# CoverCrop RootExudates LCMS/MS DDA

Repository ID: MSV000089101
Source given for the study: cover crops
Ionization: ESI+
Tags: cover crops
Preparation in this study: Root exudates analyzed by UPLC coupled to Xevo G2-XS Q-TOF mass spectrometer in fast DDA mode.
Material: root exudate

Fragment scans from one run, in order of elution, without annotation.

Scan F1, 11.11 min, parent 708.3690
**very strong** 708.366
**strong** 105.073
**medium** 129.066 / 155.008 / 259.089 / 316.015 / 385.187 / 409.265 / 431.219 / 470.192 / 494.793 / 520.921 / 540.892 / 557.060 / 565.476 / 565.502 / 577.362 / 621.311 / 625.298 / 665.392 / 678.219 / 687.934

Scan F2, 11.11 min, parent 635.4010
**very strong** 635.410
**medium** 278.024 / 300.150 / 311.306 / 587.372 / 594.361
**weak** 109.063 / 173.163 / 313.268 / 343.151 / 347.177 / 353.181 / 371.142 / 403.232 / 435.300 / 438.253 / 496.331 / 504.239 / 539.241 / 551.088 / 551.174 / 568.402

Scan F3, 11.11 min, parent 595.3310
**very strong** 454.226
**strong** 144.083 / 157.092 / 201.128 / 207.104 / 287.193 / 301.215 / 302.150 / 315.129 / 331.202 / 351.145 / 359.179 / 449.290 / 485.330 / 508.325 / 528.318 / 549.330 / 560.453 / 561.805 / 577.445 / 577.502 / 578.364

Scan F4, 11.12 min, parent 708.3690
**very strong** 708.370
**medium** 158.082 / 167.130 / 207.063 / 256.270 / 375.092 / 421.196 / 432.764 / 445.261 / 479.399 / 546.414 / 551.307 / 577.034 / 623.001 / 625.222 / 629.150 / 637.575 / 650.358 / 662.385 / 668.226 / 672.313 / 690.453

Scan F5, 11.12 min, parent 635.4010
**very strong** 89.061 / 302.076 / 495.402
**strong** 272.172 / 272.911 / 306.088 / 307.213 / 321.231 / 332.066 / 403.253 / 409.279 / 415.038 / 521.316 / 538.274 / 540.186 / 544.324 / 547.271 / 562.148 / 591.447 / 604.338 / 618.382 / 622.804

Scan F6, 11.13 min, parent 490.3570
**very strong** 422.237
**strong** 117.092 / 423.248 / 449.325
**medium** 59.045 / 142.093 / 181.151 / 208.977 / 225.042 / 269.065 / 292.199 / 304.150 / 315.022 / 331.156 / 372.121 / 408.176 / 409.200 / 434.159 / 445.390 / 446.212 / 455.283 / 473.185

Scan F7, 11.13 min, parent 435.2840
**very strong** 74.101 / 395.238
**strong** 57.033 / 79.059 / 87.039 / 89.033 / 91.059 / 100.037 / 149.130 / 151.078 / 157.102 / 203.183 / 233.232 / 252.194 / 254.215 / 255.061 / 319.143 / 354.160 / 389.315 / 391.328 / 394.273 / 409.203

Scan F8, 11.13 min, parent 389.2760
**very strong** 149.026
**strong** 149.019
**medium** 95.081 / 111.114 / 113.138 / 121.073 / 127.061 / 148.026 / 148.104 / 164.156 / 192.190 / 195.080 / 195.114 / 233.140 / 267.033 / 273.150 / 289.109 / 317.240 / 333.243 / 347.251 / 349.269 / 389.280

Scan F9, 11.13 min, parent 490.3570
**very strong** 422.237 / 490.354
**strong** 220.117 / 241.158 / 252.135 / 325.048 / 372.269 / 391.220 / 409.215 / 422.253 / 423.247
**medium** 72.087 / 128.949 / 175.079 / 199.218 / 208.126 / 223.191 / 251.169 / 277.071 / 293.228 / 451.093 / 472.360

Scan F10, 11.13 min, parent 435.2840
**very strong** 149.138 / 164.921 / 208.062 / 313.311
**strong** 80.951 / 130.041 / 155.044 / 167.097 / 183.098 / 199.025 / 203.143 / 238.151 / 251.145 / 258.113 / 305.145 / 309.176 / 333.155 / 338.293 / 364.279 / 375.325 / 397.707 / 418.180

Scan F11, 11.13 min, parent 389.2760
**very strong** 149.025
**strong** 149.016
**medium** 71.089 / 93.036 / 121.031 / 123.118 / 129.069 / 143.094 / 150.034 / 175.096 / 221.123 / 269.188 / 285.252 / 305.902 / 330.233 / 331.258 / 343.221 / 346.159 / 349.211 / 349.254 / 349.265 / 355.208

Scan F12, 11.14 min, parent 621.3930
**very strong** 411.309 / 473.372 / 529.324 / 598.065 / 600.387
**strong** 210.189 / 227.189 / 249.064 / 324.248 / 387.162 / 387.296 / 395.118 / 406.412 / 417.063 / 428.015 / 432.311 / 485.238 / 579.336 / 586.309 / 595.422 / 596.573 / 599.878

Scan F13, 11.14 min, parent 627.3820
**very strong** 237.131 / 271.109 / 328.209 / 335.226 / 414.297 / 427.111 / 438.173 / 477.116 / 599.882
**strong** 279.183 / 283.250 / 354.216 / 382.323 / 396.054 / 410.282 / 459.317 / 491.300 / 523.214 / 526.286 / 580.253 / 581.345 / 609.852

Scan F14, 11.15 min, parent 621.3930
**very strong** 586.382 / 604.459 / 605.343
**strong** 193.125 / 209.134 / 227.121 / 234.150 / 235.173 / 260.070 / 301.075 / 307.258 / 335.663 / 401.066 / 418.132 / 447.173 / 457.730 / 503.380 / 518.588 / 525.234 / 534.419 / 539.214 / 578.482

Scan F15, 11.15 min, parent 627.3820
**very strong** 627.377
**strong** 89.061 / 348.238 / 507.278
**medium** 304.232 / 309.199 / 323.112 / 362.222 / 442.108 / 449.281 / 463.452 / 493.334 / 496.148 / 496.250 / 496.404 / 544.652 / 553.384 / 565.391 / 581.400 / 609.351 / 610.393 / 613.047

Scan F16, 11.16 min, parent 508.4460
**very strong** 128.079 / 426.385
**strong** 110.064 / 146.078 / 151.054 / 196.097 / 295.024 / 365.004 / 385.809 / 394.923 / 426.403 / 427.164
**medium** 111.042 / 121.085 / 133.085 / 149.021 / 165.052 / 183.125 / 215.114 / 247.131 / 468.270 / 469.297

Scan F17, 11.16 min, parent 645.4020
**very strong** 645.408
**medium** 293.230 / 434.668 / 461.347 / 607.435
**weak** 133.084 / 140.904 / 205.148 / 289.214 / 444.199 / 459.266 / 474.310 / 504.260 / 508.068 / 515.294 / 521.411 / 547.165 / 589.226 / 599.030 / 599.321 / 601.279 / 615.789

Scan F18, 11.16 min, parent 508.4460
**very strong** 426.394 / 442.521
**strong** 82.061 / 112.113 / 128.073 / 129.065 / 223.119 / 339.793 / 381.160 / 385.032 / 403.870 / 426.153 / 426.404 / 444.118 / 446.303 / 449.375 / 467.252
**medium** 197.086 / 210.150 / 265.150 / 468.269 / 469.255

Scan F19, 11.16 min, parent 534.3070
**very strong** 190.970 / 217.133 / 350.308 / 475.313
**strong** 175.126 / 194.072 / 204.028 / 282.203 / 361.368 / 408.668 / 409.207 / 409.777 / 436.400 / 442.177 / 447.148 / 473.438 / 489.278 / 490.274 / 493.341 / 497.490 / 501.285 / 506.333

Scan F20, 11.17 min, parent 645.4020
**very strong** 543.323 / 546.165
**strong** 155.096 / 208.130 / 222.117 / 224.163 / 251.191 / 252.058 / 288.182 / 311.152 / 351.210 / 398.863 / 457.160 / 460.282 / 515.465 / 518.037 / 522.391 / 529.240 / 562.702 / 602.379 / 604.890 / 616.368

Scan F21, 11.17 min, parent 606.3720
**very strong** 225.244 / 262.042 / 566.309
**strong** 145.131 / 165.170 / 224.174 / 307.121 / 313.196 / 335.059 / 365.327 / 371.251 / 387.213 / 415.278 / 492.221 / 533.827 / 548.158 / 559.375 / 565.268 / 566.338 / 570.322 / 587.992 / 588.228

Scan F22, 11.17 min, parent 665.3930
**very strong** 265.124 / 454.126 / 517.371 / 533.351
**strong** 81.073 / 293.204 / 310.764 / 346.947 / 352.157 / 389.268 / 410.155 / 413.331 / 436.249 / 523.458 / 540.426 / 551.519 / 567.126 / 580.896 / 609.512 / 629.021 / 647.383 / 656.869

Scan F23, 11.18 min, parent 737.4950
**very strong** 737.497
**medium** 326.141 / 465.456 / 506.926 / 516.190 / 516.822 / 615.357 / 653.852 / 695.469 / 696.386 / 734.139
**weak** 197.077 / 227.198 / 320.201 / 344.235 / 387.155 / 443.154 / 519.303 / 643.227 / 677.401 / 677.419 / 692.098

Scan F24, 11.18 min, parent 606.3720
**very strong** 140.074 / 198.132 / 312.203 / 316.192 / 424.692 / 478.062 / 533.354 / 583.379 / 588.402
**strong** 167.119 / 272.998 / 341.268 / 373.303 / 408.191 / 410.247 / 422.011 / 429.355 / 491.158 / 528.076 / 560.372 / 565.179 / 578.689

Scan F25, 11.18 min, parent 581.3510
**very strong** 173.126 / 186.122 / 467.307 / 478.141 / 491.397 / 504.285 / 558.982 / 561.081 / 564.351
**strong** 170.097 / 255.097 / 261.711 / 339.215 / 364.320 / 401.350 / 438.761 / 469.251 / 496.345 / 502.672 / 540.235 / 541.362 / 563.357

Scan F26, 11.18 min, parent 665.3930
**very strong** 665.390
**medium** 87.059 / 171.096 / 195.131 / 265.105 / 269.267 / 305.093 / 325.024 / 331.161 / 420.456 / 421.258 / 446.129 / 450.431 / 453.136 / 524.472 / 524.496 / 553.876 / 561.445 / 578.268 / 594.649 / 601.346 / 627.357

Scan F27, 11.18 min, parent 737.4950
**very strong** 737.506
**medium** 323.111
**weak** 202.085 / 238.957 / 308.299 / 364.237 / 426.291 / 489.302 / 503.043 / 543.321 / 553.429 / 579.211 / 593.210 / 609.345 / 614.645 / 649.291 / 656.179 / 684.533 / 692.432 / 696.933 / 701.210 / 702.423

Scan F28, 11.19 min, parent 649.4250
**very strong** 649.428
**medium** 159.107 / 206.042 / 285.054 / 305.148 / 306.216 / 347.073 / 380.120 / 425.279 / 441.204 / 463.159 / 506.503 / 510.174 / 529.302 / 559.337 / 564.353 / 579.219 / 592.402 / 609.373 / 612.557 / 631.914 / 633.394

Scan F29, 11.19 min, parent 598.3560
**very strong** 133.085 / 182.124 / 241.192 / 346.278 / 371.156
**strong** 100.114 / 327.208 / 358.301 / 389.826 / 411.253 / 495.443 / 497.245 / 505.340 / 518.267 / 523.358 / 525.128 / 534.838 / 551.379 / 557.311 / 558.280 / 558.389 / 563.388

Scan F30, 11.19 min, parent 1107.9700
**very strong** 1107.960
**weak** 156.987 / 648.226 / 704.779 / 736.529 / 746.946 / 750.142 / 783.218 / 812.501 / 830.000 / 886.495 / 913.719 / 936.131 / 1002.222 / 1043.444 / 1043.592 / 1067.334 / 1072.334 / 1088.769 / 1090.668

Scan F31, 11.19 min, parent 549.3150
**very strong** 224.172 / 352.289 / 398.271
**strong** 135.120 / 159.107 / 166.124 / 176.104 / 208.174 / 224.162 / 241.043 / 253.140 / 276.172 / 307.127 / 326.313 / 350.230 / 392.260 / 440.879 / 467.270 / 482.228 / 502.414 / 503.270 / 509.242

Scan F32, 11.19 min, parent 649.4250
**very strong** 649.423
**medium** 125.126 / 144.077 / 217.151 / 228.195 / 241.197 / 285.156 / 291.154 / 325.162 / 361.131 / 371.261 / 398.250 / 426.241 / 452.124 / 488.549 / 504.932 / 507.995 / 605.112 / 610.247 / 631.414 / 632.385 / 632.518

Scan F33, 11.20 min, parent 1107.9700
**very strong** 1107.963
**medium** 127.094 / 220.072 / 546.136 / 570.390 / 594.238 / 690.880 / 692.038 / 813.721 / 901.038 / 910.440 / 912.349 / 973.949 / 974.716 / 1013.407 / 1016.535 / 1048.804 / 1074.176 / 1085.425 / 1098.998 / 1105.860
**weak** 631.421

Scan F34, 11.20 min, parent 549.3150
**very strong** 508.261
**strong** 83.088 / 116.094 / 117.049 / 149.132 / 175.086 / 221.104 / 251.126 / 294.241 / 326.177 / 378.215 / 389.368 / 393.149 / 423.137 / 467.929 / 468.453 / 509.214 / 514.292 / 530.338 / 532.472
**medium** 138.087 / 244.222

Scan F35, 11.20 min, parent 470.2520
**very strong** 429.264
**medium** 388.392 / 430.268
**weak** 317.135

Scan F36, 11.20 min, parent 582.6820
**very strong** 260.949 / 420.323
**strong** 80.943 / 83.089 / 128.952 / 173.117 / 214.199 / 270.250 / 283.164 / 285.240 / 287.179 / 287.989 / 293.180 / 311.003 / 427.260 / 442.302 / 483.234 / 522.457 / 536.409 / 566.313 / 568.005 / 577.688

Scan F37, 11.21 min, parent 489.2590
**very strong** 301.209
**strong** 375.256
**medium** 129.069 / 137.021 / 149.133 / 177.007 / 177.038 / 213.124 / 227.083 / 231.126 / 255.175 / 302.228 / 304.942 / 341.264 / 375.239 / 379.336 / 381.322 / 401.205 / 421.086 / 430.302 / 444.233 / 474.231

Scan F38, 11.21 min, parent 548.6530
**very strong** 291.128 / 295.207
**strong** 109.102 / 118.096 / 141.112 / 181.952 / 224.874 / 225.168 / 238.158 / 302.153 / 309.185 / 319.219 / 363.142 / 375.248 / 382.312 / 428.277 / 429.773 / 449.320 / 459.263 / 469.310
**medium** 308.300 / 509.286

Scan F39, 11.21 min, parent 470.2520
**very strong** 429.262
**medium** 317.137 / 388.395 / 430.255 / 430.268 / 452.323

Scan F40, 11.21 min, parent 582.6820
**very strong** 506.296 / 522.185 / 546.258 / 546.421
**strong** 81.033 / 109.107 / 112.078 / 115.048 / 231.121 / 243.950 / 248.236 / 290.173 / 305.164 / 353.224 / 373.214 / 382.236 / 406.240 / 447.914 / 449.291 / 468.333 / 543.293 / 545.372

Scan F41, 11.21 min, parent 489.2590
**very strong** 177.018 / 301.208 / 375.250
**strong** 137.016 / 177.007 / 285.123 / 302.220 / 361.357 / 408.194 / 418.344 / 449.271
**medium** 159.011 / 159.056 / 188.781 / 257.186 / 301.231 / 341.265 / 385.174 / 448.255 / 449.293 / 453.247 / 472.347

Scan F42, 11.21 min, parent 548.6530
**very strong** 256.163 / 490.303
**strong** 236.173 / 251.997 / 297.093 / 337.225 / 411.213 / 418.129 / 430.204 / 457.148 / 465.243
**medium** 102.067 / 219.215 / 265.167 / 278.148 / 306.210 / 341.672 / 382.202 / 467.949 / 475.717 / 477.239 / 509.286

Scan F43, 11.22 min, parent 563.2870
**very strong** 149.094 / 256.192 / 336.672 / 441.795 / 454.886 / 489.318 / 517.394 / 518.200 / 523.332 / 563.282
**strong** 67.052 / 71.087 / 177.163 / 198.051 / 307.255 / 377.216 / 457.916 / 460.964 / 476.143 / 517.064 / 525.356 / 546.154

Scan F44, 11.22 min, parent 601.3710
**very strong** 375.284 / 478.193
**strong** 226.023 / 230.090 / 240.045 / 261.027 / 344.063 / 404.969 / 428.180 / 436.397 / 452.318 / 478.373 / 478.854 / 523.225 / 525.227 / 543.266 / 578.359 / 581.034
**medium** 170.120 / 240.112 / 285.105 / 359.206

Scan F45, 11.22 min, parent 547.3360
**very strong** 277.157 / 505.698 / 506.220
**strong** 89.062 / 115.079 / 135.122 / 231.140 / 235.103 / 236.092 / 239.134 / 263.172 / 263.228 / 301.216 / 355.343 / 359.098 / 363.047 / 363.152 / 443.729 / 448.466 / 473.733 / 484.306 / 533.124

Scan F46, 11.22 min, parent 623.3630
**very strong** 623.354
**strong** 301.216 / 368.261 / 383.338 / 405.887 / 497.330
**medium** 284.230 / 365.282 / 365.720 / 391.207 / 399.150 / 443.902 / 457.874 / 463.306 / 477.286 / 477.336 / 487.243 / 491.355 / 514.997 / 533.978 / 580.724 / 584.212

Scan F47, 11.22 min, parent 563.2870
**very strong** 95.084 / 111.118 / 151.147 / 308.236 / 337.186 / 381.167 / 400.399 / 405.160 / 483.265 / 523.303
**strong** 93.069 / 139.046 / 185.136 / 237.175 / 294.171 / 386.195 / 399.367 / 417.229 / 421.261 / 454.156 / 511.355 / 555.433

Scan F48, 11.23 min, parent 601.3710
**very strong** 601.369
**strong** 100.116 / 301.084 / 433.146 / 500.363 / 557.409 / 558.812
**medium** 213.108 / 260.847 / 279.160 / 365.319 / 395.288 / 406.438 / 420.455 / 434.200 / 435.344 / 451.280 / 455.355 / 485.337 / 537.396 / 550.754 / 580.701

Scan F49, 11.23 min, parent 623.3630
**very strong** 100.086 / 167.124 / 191.125 / 243.076 / 292.996 / 310.313 / 322.144 / 421.058 / 430.730 / 453.234 / 464.315 / 472.265 / 477.310 / 507.287 / 517.423 / 580.404 / 583.295 / 584.276 / 609.680
**strong** 185.137 / 385.170 / 578.286

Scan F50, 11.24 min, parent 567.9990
**very strong** 105.073 / 181.093 / 203.106 / 400.046 / 402.274 / 511.056
**strong** 101.063 / 140.139 / 211.091 / 252.208 / 285.245 / 295.734 / 359.172 / 381.177 / 385.177 / 399.188 / 403.227 / 443.149 / 450.414 / 527.011 / 528.249 / 528.266

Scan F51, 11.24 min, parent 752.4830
**very strong** 514.972 / 660.551
**strong** 120.952 / 140.065 / 177.120 / 233.043 / 274.173 / 423.162 / 439.211 / 513.252 / 523.297 / 551.249 / 559.365 / 585.378 / 608.395 / 611.496 / 611.942 / 683.005 / 694.055 / 711.305 / 723.971 / 750.341

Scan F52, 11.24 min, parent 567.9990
**very strong** 180.901 / 388.350 / 527.254
**strong** 114.057 / 134.088 / 189.094 / 207.089 / 279.022 / 283.263 / 284.124 / 289.176 / 298.356 / 385.186 / 400.187 / 493.108 / 508.741 / 509.245 / 522.292 / 527.285 / 527.963 / 551.313 / 552.884

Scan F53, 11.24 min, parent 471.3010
**very strong** 430.276
**strong** 121.110 / 430.255 / 430.310
**medium** 189.016 / 197.145 / 211.028 / 217.060 / 225.153 / 243.123 / 277.048 / 344.871 / 345.137 / 354.280 / 359.260 / 398.340 / 399.227 / 429.250 / 430.349 / 431.274 / 432.260 / 437.255

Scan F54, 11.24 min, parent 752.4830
**very strong** 439.151 / 487.223 / 581.355 / 627.850 / 705.239
**strong** 100.108 / 118.084 / 303.233 / 328.797 / 342.103 / 401.164 / 457.688 / 470.206 / 512.359 / 528.380 / 585.290 / 605.436 / 612.491 / 621.857 / 624.697 / 667.307 / 735.297

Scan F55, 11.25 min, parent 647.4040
**very strong** 149.026 / 442.388 / 530.194 / 631.316
**strong** 125.129 / 162.122 / 166.096 / 237.144 / 259.138 / 363.200 / 429.295 / 463.261 / 467.306 / 473.170 / 478.359 / 534.158 / 548.246 / 552.951 / 587.316 / 599.546 / 607.368 / 624.364

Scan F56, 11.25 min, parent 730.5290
**very strong** 589.513
**medium** 111.113 / 117.092 / 155.140 / 156.048 / 312.885 / 376.200 / 385.176 / 476.345 / 503.114 / 527.017 / 544.144 / 566.263 / 569.459 / 590.528 / 597.723 / 612.427 / 648.363 / 653.349 / 658.917 / 684.351 / 709.148

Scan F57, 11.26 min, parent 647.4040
**very strong** 265.184 / 353.342 / 506.445 / 547.350
**strong** 148.962 / 175.135 / 196.054 / 237.103 / 362.341 / 366.151 / 393.258 / 393.360 / 402.190 / 442.887 / 462.065 / 465.136 / 491.307 / 499.209 / 563.288 / 574.238 / 588.179 / 606.154

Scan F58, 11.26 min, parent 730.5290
**very strong** 589.522
**strong** 590.512 / 590.541 / 730.523
**medium** 172.121 / 186.124 / 187.082 / 219.127 / 230.142 / 254.106 / 312.190 / 390.331 / 424.128 / 437.198 / 455.244 / 473.149 / 567.387 / 590.428 / 606.337 / 676.423 / 690.394 / 701.970

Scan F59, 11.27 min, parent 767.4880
**very strong** 767.492
**medium** 264.095 / 414.263 / 677.476 / 705.325
**weak** 234.154 / 418.767 / 427.827 / 508.443 / 520.400 / 523.168 / 525.323 / 627.446 / 645.681 / 647.011 / 654.286 / 669.881 / 708.452 / 709.469 / 745.932

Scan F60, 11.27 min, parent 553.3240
**very strong** 196.983 / 239.962 / 285.250 / 317.215 / 385.174 / 398.745 / 512.993 / 515.338 / 517.312 / 526.343
**strong** 172.144 / 189.056 / 272.098 / 293.189 / 397.244 / 398.667 / 398.934 / 400.269 / 432.810 / 516.214 / 521.288 / 536.281

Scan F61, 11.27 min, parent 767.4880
**very strong** 767.487
**strong** 632.045
**medium** 140.073 / 249.108 / 304.201 / 476.227 / 479.797 / 484.242 / 500.336 / 543.172 / 619.816 / 686.977 / 710.326 / 711.868 / 749.496
**weak** 432.158 / 535.408 / 580.186 / 598.287 / 679.290 / 726.325 / 750.228

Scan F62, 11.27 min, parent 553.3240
**very strong** 293.147 / 345.146
**strong** 82.073 / 90.065 / 140.076 / 159.111 / 171.145 / 191.099 / 205.165 / 289.148 / 290.296 / 294.276 / 297.225 / 298.099 / 311.213 / 319.316 / 321.251 / 385.178 / 405.266 / 436.772 / 460.555 / 468.293

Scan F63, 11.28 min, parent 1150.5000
**very strong** 379.103 / 410.796 / 524.701 / 803.892 / 1075.681 / 1150.517
**strong** 313.238 / 356.234 / 519.275 / 567.156 / 643.265 / 687.179 / 687.714 / 772.163 / 821.458 / 888.451 / 902.920 / 932.675 / 1024.994 / 1060.077 / 1105.062 / 1126.667
